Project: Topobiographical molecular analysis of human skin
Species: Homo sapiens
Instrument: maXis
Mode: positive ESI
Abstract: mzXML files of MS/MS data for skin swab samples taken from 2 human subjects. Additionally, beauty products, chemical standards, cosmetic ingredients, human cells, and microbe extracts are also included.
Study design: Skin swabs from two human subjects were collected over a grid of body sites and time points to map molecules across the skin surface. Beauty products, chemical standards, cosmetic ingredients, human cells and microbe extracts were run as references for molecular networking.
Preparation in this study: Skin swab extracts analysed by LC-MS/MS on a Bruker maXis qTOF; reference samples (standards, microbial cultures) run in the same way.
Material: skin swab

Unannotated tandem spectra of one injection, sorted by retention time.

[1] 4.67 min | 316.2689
peak 105.0321 21
peak 105.0852 3
peak 111.0815 3
peak 112.0741 4
peak 123.0442 3
peak 135.0762 3
peak 143.0657 5
peak 149.0580 100
peak 149.1969 4
peak 150.0621 25
peak 151.0672 3
peak 160.1030 4
peak 161.1310 3
peak 163.0751 3
peak 163.1157 3
peak 177.0901 38
peak 178.0904 5
peak 181.1184 3
peak 203.0812 3
peak 204.1252 3
peak 235.1741 4
peak 237.1050 3
peak 238.1102 3
peak 240.0931 3
peak 242.1182 3
peak 249.2167 3
peak 250.2552 4
peak 261.1851 3
peak 277.1282 3
peak 279.2006 3
peak 280.2628 14
peak 281.2679 14
peak 294.1147 4
peak 298.2721 8
peak 298.3097 3
peak 300.2702 3

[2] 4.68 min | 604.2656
peak 91.0542 5
peak 99.0678 6
peak 103.0550 5
peak 107.0858 7
peak 111.0829 5
peak 125.0984 5
peak 143.0871 6
peak 163.0725 7
peak 217.1164 6
peak 228.1509 6
peak 261.1052 26
peak 262.1161 6
peak 287.1645 9
peak 327.1893 8
peak 337.1042 13
peak 356.2088 6
peak 363.6506 6
peak 365.1341 100
peak 366.1347 20
peak 367.1393 7
peak 381.1911 6
peak 383.2473 6
peak 399.2440 6
peak 420.2459 6
peak 433.6708 7
peak 471.1595 6
peak 475.0558 6
peak 487.2271 8
peak 527.2532 10
peak 528.2504 9
peak 533.2263 7
peak 560.2550 8
peak 571.3382 9
peak 587.3370 6
peak 587.8238 6
peak 589.3190 6

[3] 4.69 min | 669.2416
peak 105.0689 95
peak 137.0986 61
peak 151.0780 68
peak 158.1018 66
peak 163.0732 100
peak 169.0988 83
peak 201.1225 63
peak 209.1391 66
peak 232.1412 76
peak 249.1445 85
peak 265.1035 68
peak 265.1587 61
peak 277.1083 61
peak 282.1818 73
peak 324.7556 63
peak 326.2335 63
peak 333.1138 61
peak 337.1043 68
peak 343.1636 63
peak 353.0714 63
peak 355.2152 61
peak 365.1410 83
peak 366.1418 78
peak 403.7337 61
peak 419.2154 63
peak 479.2990 59
peak 497.1940 66
peak 508.3089 59
peak 519.2188 63
peak 522.0041 63
peak 556.8298 59
peak 609.2528 100
peak 613.3831 83
peak 630.7031 63
peak 640.8192 66
peak 667.3651 63

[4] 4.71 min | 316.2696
peak 105.0306 3
peak 109.1003 3
peak 149.0580 13
peak 150.0609 3
peak 197.1871 3
peak 214.2151 2
peak 250.2508 10
peak 251.2533 3
peak 262.2501 2
peak 263.2343 3
peak 280.2624 100
peak 281.2650 13
peak 298.2717 9

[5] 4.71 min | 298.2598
peak 101.0606 8
peak 105.0309 12
peak 106.0657 8
peak 109.1041 7
peak 117.0878 7
peak 133.0964 7
peak 143.0848 7
peak 149.1315 7
peak 156.0040 7
peak 161.0932 7
peak 163.0765 7
peak 177.0892 14
peak 177.1208 6
peak 179.1454 8
peak 185.0394 9
peak 193.0483 8
peak 195.1812 8
peak 201.1564 8
peak 205.0978 9
peak 209.1896 7
peak 236.2425 7
peak 245.2296 7
peak 248.2376 7
peak 249.0818 9
peak 250.2495 7
peak 251.2389 7
peak 257.2462 48
peak 258.2502 22
peak 263.0534 7
peak 275.0762 7
peak 275.2526 16
peak 278.2388 7
peak 278.2679 7
peak 280.2615 100
peak 281.2645 18
peak 282.2653 7

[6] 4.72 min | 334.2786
peak 105.0316 26
peak 108.0818 6
peak 121.0993 5
peak 133.0872 5
peak 149.0583 100
peak 150.0624 24
peak 151.0624 5
peak 155.1484 4
peak 156.1058 5
peak 156.9963 4
peak 168.1408 4
peak 168.8660 6
peak 178.9858 4
peak 187.1143 5
peak 202.0965 5
peak 213.0896 4
peak 219.1366 4
peak 225.0354 4
peak 225.1070 4
peak 227.0321 5
peak 231.0973 4
peak 235.0975 4
peak 252.1063 4
peak 255.1205 5
peak 261.1736 4
peak 269.1407 4
peak 279.1833 4
peak 290.2236 5
peak 298.1621 4
peak 298.2376 5
peak 301.1805 6
peak 316.2849 13
peak 317.1336 4
peak 317.2898 6
peak 318.2712 5
peak 332.3075 4

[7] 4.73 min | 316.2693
peak 93.0572 3
peak 105.0323 8
peak 106.0628 3
peak 107.0859 2
peak 117.0685 2
peak 123.1133 3
peak 124.0843 2
peak 125.0949 2
peak 136.0763 2
peak 143.0349 2
peak 145.1015 2
peak 149.0579 40
peak 150.0635 9
peak 151.0590 2
peak 159.1135 2
peak 177.0898 12
peak 178.0921 3
peak 197.1861 4
peak 214.2149 3
peak 214.2376 2
peak 233.0722 2
peak 238.2208 3
peak 248.2322 4
peak 250.2523 22
peak 260.2349 2
peak 262.2563 5
peak 263.2452 6
peak 277.1548 2
peak 278.2427 3
peak 280.1949 2
peak 280.2619 100
peak 281.2642 24
peak 298.2688 6
peak 299.2764 3
peak 301.1909 2
peak 316.2670 2

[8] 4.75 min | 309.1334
peak 102.0457 35
peak 107.0476 31
peak 115.0527 30
peak 119.0441 26
peak 128.0590 31
peak 131.0880 24
peak 133.0630 62
peak 137.0570 51
peak 145.0621 29
peak 147.0432 43
peak 147.0757 25
peak 153.0531 42
peak 157.0978 30
peak 161.0580 63
peak 162.0675 100
peak 163.0722 25
peak 164.0774 30
peak 169.0618 37
peak 175.0764 35
peak 178.0748 41
peak 185.0947 60
peak 189.0659 26
peak 207.0790 31
peak 208.0839 25
peak 215.1376 24
peak 229.0833 73
peak 235.0747 93
peak 235.1131 25
peak 249.1260 44
peak 250.1268 25
peak 255.0975 60
peak 267.0977 68
peak 275.1967 38
peak 277.1206 76
peak 292.1984 25
peak 307.1846 34

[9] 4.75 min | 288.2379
peak 97.0616 12
peak 100.9746 13
peak 106.0835 27
peak 113.0592 14
peak 114.0974 12
peak 119.9273 12
peak 151.1137 18
peak 177.1260 17
peak 183.1699 24
peak 189.1648 12
peak 207.1672 12
peak 221.0744 15
peak 227.2007 100
peak 228.2013 35
peak 232.1714 15
peak 234.0352 12
peak 239.8682 12
peak 251.0498 17
peak 253.1775 12
peak 254.3049 15
peak 261.1286 16
peak 263.0243 14
peak 270.2769 24
peak 273.1740 15
peak 285.0612 10

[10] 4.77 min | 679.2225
peak 122.0748 5
peak 123.1204 5
peak 125.0960 5
peak 149.0916 5
peak 154.0927 5
peak 155.0715 5
peak 155.1087 7
peak 158.1042 5
peak 165.0817 5
peak 165.1226 5
peak 235.1282 5
peak 270.8130 7
peak 315.2032 8
peak 337.1027 48
peak 338.1054 17
peak 361.0957 5
peak 365.1335 100
peak 366.1389 29
peak 367.1341 11
peak 407.2417 8
peak 415.2376 6
peak 423.7702 5
peak 433.1324 6
peak 440.7500 6
peak 447.6849 5
peak 455.2057 6
peak 471.3059 5
peak 475.2408 5
peak 541.7094 5
peak 586.3300 7
peak 588.3682 5
peak 613.6977 6
peak 620.8502 5
peak 641.0703 5
peak 642.4100 5
peak 677.3727 8

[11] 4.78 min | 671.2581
peak 133.0849 11
peak 149.0575 20
peak 163.0730 77
peak 187.1386 11
peak 229.0166 12
peak 232.1261 11
peak 237.1452 11
peak 251.1507 12
peak 266.0024 11
peak 268.1534 11
peak 271.1602 12
peak 297.1879 12
peak 307.1985 11
peak 315.1187 28
peak 323.1847 12
peak 333.2017 19
peak 337.1028 15
peak 343.1553 39
peak 344.1550 16
peak 356.7118 14
peak 389.8533 14
peak 401.2886 11
peak 427.2730 11
peak 433.0417 15
peak 478.7725 11
peak 493.2933 11
peak 493.8984 13
peak 550.9668 12
peak 631.7620 11
peak 637.3713 12
peak 650.3236 18
peak 651.3089 28
peak 653.3167 13
peak 665.3483 11
peak 669.2752 100
peak 669.3402 12

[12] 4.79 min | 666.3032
peak 97.0675 9
peak 101.0586 17
peak 111.0438 21
peak 113.0627 11
peak 116.0665 10
peak 123.1205 9
peak 127.0793 11
peak 131.0788 14
peak 155.0679 58
peak 156.0706 25
peak 161.0957 9
peak 169.1193 9
peak 173.0825 26
peak 217.1003 25
peak 221.1328 20
peak 227.1286 10
peak 235.0934 9
peak 239.1226 9
peak 297.8566 11
peak 299.2066 11
peak 321.2050 17
peak 347.1873 16
peak 349.1918 10
peak 365.1335 26
peak 366.1324 11
peak 371.2154 10
peak 409.1447 9
peak 475.2443 11
peak 527.2431 23
peak 587.2637 9
peak 610.3215 10
peak 628.3421 11
peak 649.3060 100
peak 650.3077 49
peak 651.3218 20
peak 664.3210 11

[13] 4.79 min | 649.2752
peak 105.0404 9
peak 111.0452 8
peak 127.0763 10
peak 129.0751 11
peak 131.0810 8
peak 133.1010 8
peak 147.0767 8
peak 149.0559 17
peak 150.0622 8
peak 155.0700 37
peak 177.1340 8
peak 186.8504 8
peak 203.1095 9
peak 206.1241 8
peak 218.1048 8
peak 229.1219 8
peak 239.0499 8
peak 239.1237 8
peak 248.1369 8
peak 315.1158 13
peak 319.1905 8
peak 335.2119 9
peak 336.2235 16
peak 337.1013 100
peak 338.1067 18
peak 365.1363 13
peak 408.2079 14
peak 433.2080 12
peak 435.1584 8
peak 444.4604 11
peak 455.1620 8
peak 455.2850 8
peak 468.2339 8
peak 527.2524 10
peak 607.0329 8
peak 614.3758 9

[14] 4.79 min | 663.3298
peak 91.0538 26
peak 111.0416 14
peak 115.9139 15
peak 117.0650 14
peak 123.0800 16
peak 147.0767 14
peak 155.0680 64
peak 156.0808 18
peak 159.0758 15
peak 172.0196 15
peak 179.1082 14
peak 210.1627 17
peak 227.1299 21
peak 236.0806 14
peak 322.1918 20
peak 323.0811 15
peak 345.1775 14
peak 351.1724 14
peak 365.1311 68
peak 366.1443 15
peak 397.2088 16
peak 408.2042 15
peak 411.2360 19
peak 415.2395 17
peak 419.2561 15
peak 457.2456 26
peak 468.2460 21
peak 475.2525 39
peak 475.4243 15
peak 527.2463 45
peak 587.2654 23
peak 645.3556 15
peak 645.6396 15
peak 649.3083 100
peak 650.3102 42
peak 661.4147 17

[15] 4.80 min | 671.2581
peak 105.0309 28
peak 129.0682 31
peak 131.0832 25
peak 136.0832 15
peak 149.0564 32
peak 150.0621 27
peak 155.0657 15
peak 159.1008 15
peak 163.0731 47
peak 183.0998 16
peak 187.1385 15
peak 189.1264 15
peak 217.1192 23
peak 221.1157 15
peak 240.9347 15
peak 247.1416 17
peak 260.9936 15
peak 263.0791 19
peak 263.1017 17
peak 267.0864 19
peak 318.1808 17
peak 331.2149 15
peak 337.1013 25
peak 343.1472 39
peak 365.1353 21
peak 394.2226 17
peak 416.2570 17
peak 433.2592 15
peak 440.5039 17
peak 524.6372 17
peak 534.3174 16
peak 609.2601 21
peak 651.3284 24
peak 652.5534 17
peak 668.3392 37
peak 669.2697 100

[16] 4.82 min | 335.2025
peak 105.0300 18
peak 105.0668 12
peak 111.0723 12
peak 120.0601 11
peak 135.1108 12
peak 139.0727 12
peak 145.0965 13
peak 149.0575 100
peak 150.0624 72
peak 151.0661 12
peak 156.1057 12
peak 165.0511 11
peak 175.1102 12
peak 195.0283 14
peak 207.0984 11
peak 215.1783 12
peak 221.2251 11
peak 223.0949 11
peak 226.0206 12
peak 226.2657 17
peak 233.1509 12
peak 247.2244 11
peak 262.2252 11
peak 265.7234 12
peak 291.1861 11
peak 293.1231 11
peak 294.1486 15
peak 295.1826 12
peak 298.1516 12
peak 299.2236 12
peak 316.2829 50
peak 317.2078 19
peak 317.2868 14
peak 325.1174 11
peak 333.1657 13
peak 333.2001 37

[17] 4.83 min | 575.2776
peak 111.0786 11
peak 125.0827 7
peak 149.0919 9
peak 157.0851 31
peak 158.0929 7
peak 171.0992 7
peak 175.0909 14
peak 175.1444 8
peak 213.1112 15
peak 227.1246 21
peak 228.1293 13
peak 230.2508 15
peak 231.1139 8
peak 233.0780 10
peak 245.1282 14
peak 261.1082 30
peak 262.1050 9
peak 278.1848 7
peak 335.2167 12
peak 337.1024 100
peak 338.1075 15
peak 363.1691 8
peak 365.1356 49
peak 366.1385 15
peak 383.2064 11
peak 387.1992 23
peak 401.2134 21
peak 402.2131 8
peak 415.2329 8
peak 503.3319 7
peak 539.2827 12
peak 540.2928 16
peak 555.3320 8
peak 556.3463 11
peak 557.2932 43
peak 558.2888 19

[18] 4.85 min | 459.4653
peak 113.0677 8
peak 122.1034 8
peak 125.0939 9
peak 135.0809 8
peak 139.1103 7
peak 141.0941 7
peak 160.9910 8
peak 169.0831 7
peak 180.1020 7
peak 184.0968 7
peak 187.0978 8
peak 191.0343 8
peak 201.1479 8
peak 202.0795 7
peak 202.1078 7
peak 213.0896 7
peak 228.1960 7
peak 230.2459 100
peak 231.2464 18
peak 241.1525 9
peak 253.1428 7
peak 261.1064 10
peak 264.1606 7
peak 280.2314 8
peak 287.0789 7
peak 288.1714 7
peak 301.1805 7
peak 307.1966 7
peak 319.1728 7
peak 340.0659 8
peak 354.2342 7
peak 386.1721 8
peak 405.2612 9
peak 430.7404 7
peak 439.2704 9
peak 441.1011 9

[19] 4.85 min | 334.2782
peak 91.0504 7
peak 95.0857 8
peak 105.0320 41
peak 106.0350 6
peak 120.0798 7
peak 137.0800 8
peak 149.0587 100
peak 150.0592 26
peak 152.0365 8
peak 177.0811 6
peak 178.9725 6
peak 187.0434 6
peak 191.1800 7
peak 194.9840 7
peak 197.0941 7
peak 197.1136 7
peak 212.2082 7
peak 212.2314 7
peak 219.0542 8
peak 221.0804 7
peak 228.0999 7
peak 230.0799 6
peak 261.2155 7
peak 263.2365 9
peak 276.9396 7
peak 277.1018 8
peak 277.1746 6
peak 280.2674 6
peak 287.2204 8
peak 298.0969 8
peak 298.2708 9
peak 299.2761 7
peak 316.2844 34
peak 317.0806 7
peak 317.2843 16
peak 318.1754 6

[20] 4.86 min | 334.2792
peak 90.0515 7
peak 105.0324 40
peak 106.0341 5
peak 120.9068 5
peak 139.1056 7
peak 141.1224 7
peak 149.0583 100
peak 150.0618 13
peak 173.0537 5
peak 175.1471 6
peak 181.0771 6
peak 189.1019 6
peak 207.0442 7
peak 211.0541 7
peak 226.2210 7
peak 229.0827 8
peak 237.1294 6
peak 239.0744 6
peak 241.0798 6
peak 243.0936 6
peak 245.2403 6
peak 248.1068 8
peak 250.2471 7
peak 270.2787 6
peak 279.2205 7
peak 280.2679 6
peak 292.9224 5
peak 295.9039 5
peak 298.2959 9
peak 312.2067 8
peak 316.2848 15
peak 317.2929 6
peak 319.1842 8
peak 319.2894 5
peak 332.2000 5
peak 332.3156 44

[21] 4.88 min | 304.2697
peak 95.0488 11
peak 95.0817 9
peak 105.0321 12
peak 107.0714 10
peak 109.0263 11
peak 113.0568 18
peak 153.1243 10
peak 163.0701 12
peak 173.1269 10
peak 185.1177 14
peak 189.0936 11
peak 204.0200 13
peak 210.1597 11
peak 221.1098 10
peak 223.1293 11
peak 226.0834 10
peak 231.1062 12
peak 241.1106 11
peak 250.2530 23
peak 256.2601 33
peak 257.1216 13
peak 257.2584 11
peak 261.1107 16
peak 263.0884 10
peak 265.1566 10
peak 267.1969 13
peak 268.1890 10
peak 268.2629 100
peak 269.2636 21
peak 270.1559 10
peak 271.1764 11
peak 281.0239 10
peak 285.2802 11
peak 286.2738 84
peak 287.2762 17
peak 302.1955 11

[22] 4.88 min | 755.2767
peak 92.0567 68
peak 95.0864 65
peak 117.0679 93
peak 125.0561 58
peak 135.1178 60
peak 141.0672 100
peak 144.0900 68
peak 147.1127 60
peak 169.0933 68
peak 173.0946 58
peak 185.1349 63
peak 191.1056 60
peak 195.1135 60
peak 205.1347 60
peak 254.1654 63
peak 305.2828 65
peak 307.0640 60
peak 314.1755 70
peak 316.1853 60
peak 316.2914 60
peak 390.2143 60
peak 394.2226 75
peak 395.1819 98
peak 396.7263 60
peak 420.2743 60
peak 455.2033 68
peak 513.9406 68
peak 536.3414 63
peak 575.2003 65
peak 607.0718 65
peak 616.8541 60
peak 624.7154 60
peak 669.2615 63
peak 695.2745 85
peak 708.2286 90
peak 735.3779 75

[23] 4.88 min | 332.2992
peak 98.9825 14
peak 105.0036 4
peak 105.0319 22
peak 106.0331 5
peak 112.9661 3
peak 141.0845 4
peak 143.0958 4
peak 147.0790 3
peak 149.0585 100
peak 150.0613 10
peak 151.0640 4
peak 153.0555 3
peak 155.1009 3
peak 155.1434 4
peak 159.1008 4
peak 173.1183 4
peak 174.9913 6
peak 176.9866 8
peak 177.0889 4
peak 179.1001 3
peak 218.1516 3
peak 243.2114 3
peak 251.1959 4
peak 261.2150 4
peak 266.2747 3
peak 279.2292 5
peak 282.1115 3
peak 293.0891 3
peak 294.1213 4
peak 294.2066 5
peak 296.2289 4
peak 297.2255 5
peak 303.1792 3
peak 304.1410 3
peak 315.2266 3
peak 315.2774 3

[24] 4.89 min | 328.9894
peak 98.9273 6
peak 98.9842 98
peak 105.0329 29
peak 125.0961 7
peak 127.0740 7
peak 137.1288 7
peak 149.0579 100
peak 153.0850 8
peak 174.9912 54
peak 176.9859 10
peak 195.1727 7
peak 205.1575 8
peak 219.1659 7
peak 235.0399 7
peak 243.0657 7
peak 249.0346 8
peak 250.9929 9
peak 251.1789 9
peak 255.1711 7
peak 264.2639 9
peak 266.2163 8
peak 266.9337 7
peak 267.2131 7
peak 275.0831 10
peak 277.2108 7
peak 279.2271 7
peak 283.2279 7
peak 285.2726 10
peak 289.1339 8
peak 294.2740 15
peak 295.1881 14
peak 297.1980 9
peak 309.2557 7
peak 310.2670 7
peak 314.2862 8
peak 315.2174 8

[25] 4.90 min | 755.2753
peak 106.0698 39
peak 113.0909 40
peak 131.0805 100
peak 145.1013 49
peak 155.0856 66
peak 179.0842 48
peak 183.1080 37
peak 195.1160 57
peak 227.1234 49
peak 230.1100 37
peak 253.1573 66
peak 259.1213 37
peak 268.1435 37
peak 298.6772 37
peak 313.1841 54
peak 335.1599 39
peak 359.2182 52
peak 365.1292 93
peak 366.8765 39
peak 367.2765 37
peak 400.2378 37
peak 415.2433 39
peak 429.2314 57
peak 432.4502 45
peak 433.0830 46
peak 512.1980 40
peak 537.1061 40
peak 549.2786 37
peak 614.2878 37
peak 615.3057 42
peak 645.5132 40
peak 656.3886 39
peak 695.2968 55
peak 717.1774 42
peak 719.8101 43
peak 720.7533 40

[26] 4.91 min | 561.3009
peak 107.0832 14
peak 125.0968 19
peak 129.0896 11
peak 189.1062 11
peak 213.1101 34
peak 214.1110 11
peak 219.8111 9
peak 227.1249 63
peak 228.1288 18
peak 231.1200 20
peak 235.1376 9
peak 245.1357 32
peak 246.1410 13
peak 261.1077 25
peak 323.1262 10
peak 337.0999 9
peak 338.1109 11
peak 355.2111 23
peak 356.2130 19
peak 369.2280 15
peak 370.2326 31
peak 373.2179 68
peak 374.2220 11
peak 383.2007 18
peak 387.2366 53
peak 388.2469 12
peak 401.2130 52
peak 415.2277 28
peak 525.3026 67
peak 526.3043 28
peak 527.3057 13
peak 541.3036 11
peak 543.3165 100
peak 544.3161 44
peak 545.3239 13
peak 559.3226 10

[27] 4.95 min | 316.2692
peak 95.0856 4
peak 105.0312 24
peak 107.0508 4
peak 110.0918 4
peak 123.1136 4
peak 125.0939 4
peak 133.1045 4
peak 135.1154 5
peak 137.1335 4
peak 140.1121 4
peak 149.0576 100
peak 150.0628 6
peak 163.0775 4
peak 166.1666 4
peak 171.1022 6
peak 177.0901 21
peak 178.0986 4
peak 189.1049 4
peak 210.1193 4
peak 215.1200 4
peak 219.2119 4
peak 229.1037 4
peak 233.2268 4
peak 237.0926 4
peak 248.0723 4
peak 250.2533 4
peak 254.2478 4
peak 261.1161 4
peak 262.2465 8
peak 263.2322 5
peak 264.0732 4
peak 280.2607 44
peak 281.2070 4
peak 281.2649 11
peak 298.2709 66
peak 299.2732 15

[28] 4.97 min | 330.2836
peak 100.0736 2
peak 105.0312 11
peak 109.1007 5
peak 149.0585 100
peak 149.0943 3
peak 150.0623 12
peak 171.1028 2
peak 217.1170 2
peak 228.2336 2
peak 262.2554 2
peak 264.2697 6
peak 265.2742 5
peak 276.2681 2
peak 277.2520 2
peak 292.2629 3
peak 294.2771 54
peak 295.2782 10
peak 296.2832 3
peak 312.2866 6
peak 313.2932 2

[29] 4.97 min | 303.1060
peak 109.0969 31
peak 113.0601 37
peak 121.0970 36
peak 123.0454 31
peak 143.0715 31
peak 149.0584 48
peak 150.0596 68
peak 163.0742 100
peak 167.1007 31
peak 179.0042 37
peak 193.0840 32
peak 199.0132 32
peak 227.0499 36
peak 228.1206 31
peak 229.1367 34
peak 246.1252 32
peak 251.1630 44
peak 272.1528 36
peak 274.0749 32
peak 283.0488 27
peak 284.2124 45
peak 287.2807 32
peak 289.2723 36
peak 300.1390 31
peak 301.1348 21

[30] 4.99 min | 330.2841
peak 98.9827 3
peak 105.0302 15
peak 106.0411 3
peak 106.0637 2
peak 109.0679 3
peak 110.0585 3
peak 111.1143 2
peak 120.0601 3
peak 123.0786 3
peak 125.0650 3
peak 135.1155 3
peak 149.0584 100
peak 150.0611 6
peak 155.0568 2
peak 155.1036 3
peak 171.1010 2
peak 183.0946 3
peak 189.1111 5
peak 193.1947 3
peak 207.0699 3
peak 229.2302 3
peak 233.0660 3
peak 237.1754 3
peak 243.1060 3
peak 262.2502 4
peak 264.2672 13
peak 276.2650 3
peak 277.2201 4
peak 279.1873 3
peak 282.2786 3
peak 292.2008 3
peak 293.2027 4
peak 294.2768 42
peak 295.2784 9
peak 296.2495 3
peak 312.2884 7

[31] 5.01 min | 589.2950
peak 97.1014 6
peak 121.0600 5
peak 125.0947 21
peak 135.0748 9
peak 143.0991 5
peak 153.0884 7
peak 171.0952 7
peak 189.0063 5
peak 189.1119 10
peak 193.1009 6
peak 209.1149 7
peak 213.1101 24
peak 214.1144 5
peak 227.1270 56
peak 228.1292 12
peak 365.1918 11
peak 366.1464 6
peak 379.2140 7
peak 383.2052 39
peak 384.2103 6
peak 397.2194 22
peak 398.2202 13
peak 401.2161 100
peak 402.2158 39
peak 403.2292 8
peak 415.2314 85
peak 416.2316 15
peak 529.3250 6
peak 535.2889 15
peak 553.2980 60
peak 554.3017 30
peak 555.3210 9
peak 571.3095 62
peak 572.3159 18
peak 573.3152 11
peak 587.3034 6

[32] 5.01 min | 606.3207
peak 97.1009 14
peak 113.0952 9
peak 125.0939 33
peak 146.1066 10
peak 157.0829 16
peak 171.1014 13
peak 195.1091 9
peak 213.1113 24
peak 227.1271 67
peak 228.1286 17
peak 231.1186 12
peak 245.1372 27
peak 249.1164 11
peak 261.1096 23
peak 337.1072 19
peak 339.2453 11
peak 365.1357 52
peak 366.1354 28
peak 383.2064 38
peak 397.2140 32
peak 398.2238 18
peak 401.2151 100
peak 402.2170 38
peak 415.2296 54
peak 416.2279 10
peak 471.2596 9
peak 535.2827 13
peak 553.3036 65
peak 554.2954 12
peak 570.3095 9
peak 571.3079 77
peak 572.3101 44
peak 589.3170 28
peak 590.3269 14
peak 591.3244 13
peak 604.3889 13

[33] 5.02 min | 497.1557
peak 107.0838 32
peak 119.0992 26
peak 121.0644 30
peak 135.0763 30
peak 138.0618 25
peak 177.0865 32
peak 183.1404 36
peak 199.1313 37
peak 200.1286 30
peak 219.1308 32
peak 229.1401 25
peak 234.1540 28
peak 243.2054 26
peak 243.9936 25
peak 261.1070 100
peak 265.0048 25
peak 275.1988 25
peak 280.1151 36
peak 303.1401 29
peak 309.2093 30
peak 322.1848 30
peak 335.1891 29
peak 336.2200 26
peak 337.1004 29
peak 341.2513 29
peak 342.1186 30
peak 380.2448 26
peak 423.2348 26
peak 443.3129 26
peak 445.2852 32
peak 451.2260 29
peak 459.2475 26
peak 475.6803 42
peak 477.2209 28
peak 480.3679 28
peak 481.2948 32

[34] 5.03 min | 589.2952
peak 97.0956 5
peak 107.0849 7
peak 125.0957 13
peak 139.0704 9
peak 153.0883 7
peak 207.1060 6
peak 213.1112 21
peak 214.1167 10
peak 227.1252 56
peak 228.1339 6
peak 229.1309 8
peak 231.1222 8
peak 241.1463 5
peak 245.1367 12
peak 337.0979 6
peak 365.1327 9
peak 365.1915 6
peak 383.2039 41
peak 384.2113 13
peak 397.2188 25
peak 398.2240 9
peak 399.2427 7
peak 401.1530 5
peak 401.2153 100
peak 402.2183 28
peak 415.2292 43
peak 416.2318 15
peak 417.2361 6
peak 535.2960 8
peak 536.3122 6
peak 553.2968 54
peak 554.3002 14
peak 555.3060 8
peak 556.3353 7
peak 571.3097 70
peak 572.3131 16

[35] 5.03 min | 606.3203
peak 125.0967 26
peak 135.0785 9
peak 136.0855 11
peak 153.0914 13
peak 157.0835 10
peak 213.1126 16
peak 227.1244 58
peak 227.1617 11
peak 240.9132 10
peak 261.1064 11
peak 293.1913 10
peak 319.1442 10
peak 337.1035 21
peak 365.1353 88
peak 366.1349 15
peak 367.1382 10
peak 383.2042 32
peak 384.2077 14
peak 397.2229 18
peak 398.2257 18
peak 401.2127 100
peak 402.2198 18
peak 403.2184 11
peak 415.2296 42
peak 416.2328 24
peak 468.7372 10
peak 551.3325 11
peak 553.2975 47
peak 554.2986 10
peak 555.3022 19
peak 565.2543 12
peak 571.3094 82
peak 572.3076 41
peak 573.3177 19
peak 589.3267 22
peak 603.3848 12

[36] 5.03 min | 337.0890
peak 97.1008 21
peak 105.0331 21
peak 121.0621 18
peak 133.0986 17
peak 149.0527 17
peak 151.0623 20
peak 178.1276 21
peak 187.1467 23
peak 199.1480 18
peak 222.1013 21
peak 224.0641 20
peak 240.1177 18
peak 257.1504 21
peak 272.0932 15
peak 282.2385 18
peak 285.0645 18
peak 286.0691 21
peak 287.1461 21
peak 293.1606 18
peak 294.0191 19
peak 294.9949 19
peak 295.1588 19
peak 299.1240 17
peak 299.1962 23
peak 311.0520 22
peak 317.1973 19
peak 322.1810 20
peak 334.2056 19
peak 335.1688 16
peak 335.2184 100

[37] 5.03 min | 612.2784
peak 105.0688 83
peak 108.0859 52
peak 115.0529 46
peak 127.0763 42
peak 144.1116 54
peak 149.0544 40
peak 163.0735 42
peak 179.1081 40
peak 185.0853 40
peak 193.0726 48
peak 197.0186 44
peak 267.1476 40
peak 281.1200 40
peak 289.1914 48
peak 293.1538 48
peak 298.6737 54
peak 300.1921 50
peak 303.0672 46
peak 316.0440 44
peak 337.1013 100
peak 367.0555 44
peak 389.1879 42
peak 419.7161 46
peak 423.2018 46
peak 433.2443 44
peak 438.1703 44
peak 440.2829 42
peak 441.2888 63
peak 496.2915 44
peak 503.2562 44
peak 516.3730 44
peak 544.8423 52
peak 579.3755 50
peak 595.2946 46
peak 595.5129 54
peak 609.3447 54

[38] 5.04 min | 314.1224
peak 105.0323 34
peak 106.0309 8
peak 107.0858 5
peak 121.1015 6
peak 147.1187 7
peak 149.0218 5
peak 149.0579 100
peak 150.0610 21
peak 157.0984 6
peak 177.0911 13
peak 178.0931 5
peak 182.0630 6
peak 191.0974 5
peak 197.1051 6
peak 203.1730 6
peak 221.0862 5
peak 221.1897 5
peak 228.0727 6
peak 235.1283 6
peak 242.1336 5
peak 243.0347 6
peak 245.0629 13
peak 247.0869 8
peak 251.1159 5
peak 261.1832 6
peak 263.2385 8
peak 272.1432 6
peak 277.1408 6
peak 279.1274 7
peak 292.1811 7
peak 294.2131 6
peak 295.2231 9
peak 297.1501 13
peak 297.2324 5
peak 303.0983 6
peak 312.2409 5

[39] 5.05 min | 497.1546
peak 107.0837 55
peak 109.1011 64
peak 123.0807 49
peak 131.0878 51
peak 135.1131 45
peak 144.0327 53
peak 149.0967 45
peak 167.0930 55
peak 169.1295 47
peak 172.0899 51
peak 191.1083 45
peak 193.1614 53
peak 205.1176 49
peak 209.1175 45
peak 210.1048 60
peak 245.1904 45
peak 249.1882 45
peak 253.1330 45
peak 257.0801 47
peak 261.1062 100
peak 277.1743 43
peak 286.2724 45
peak 291.1571 55
peak 291.1928 55
peak 300.1735 45
peak 318.1574 49
peak 347.1853 47
peak 348.1014 53
peak 395.1667 45
peak 402.9827 49
peak 403.2501 49
peak 411.2785 45
peak 432.6732 57
peak 443.3123 51
peak 462.2855 45
peak 479.2913 57

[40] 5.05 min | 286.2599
peak 108.0776 6
peak 113.0612 6
peak 115.0784 5
peak 119.0188 5
peak 123.1138 5
peak 125.0894 4
peak 135.1154 5
peak 138.0616 4
peak 140.1133 4
peak 143.1013 4
peak 152.9693 6
peak 153.1292 5
peak 155.0988 4
peak 159.1133 4
peak 168.9770 5
peak 170.0304 5
peak 179.0042 4
peak 179.1426 4
peak 181.1252 6
peak 206.1981 4
peak 213.1097 4
peak 215.2074 6
peak 235.2014 4
peak 238.2205 5
peak 238.2494 20
peak 239.2465 4
peak 250.2445 8
peak 251.2626 4
peak 259.0859 5
peak 261.2280 4
peak 268.2610 100
peak 269.1992 5
peak 269.2604 26
peak 270.2735 5
peak 273.1081 5
peak 284.1420 5
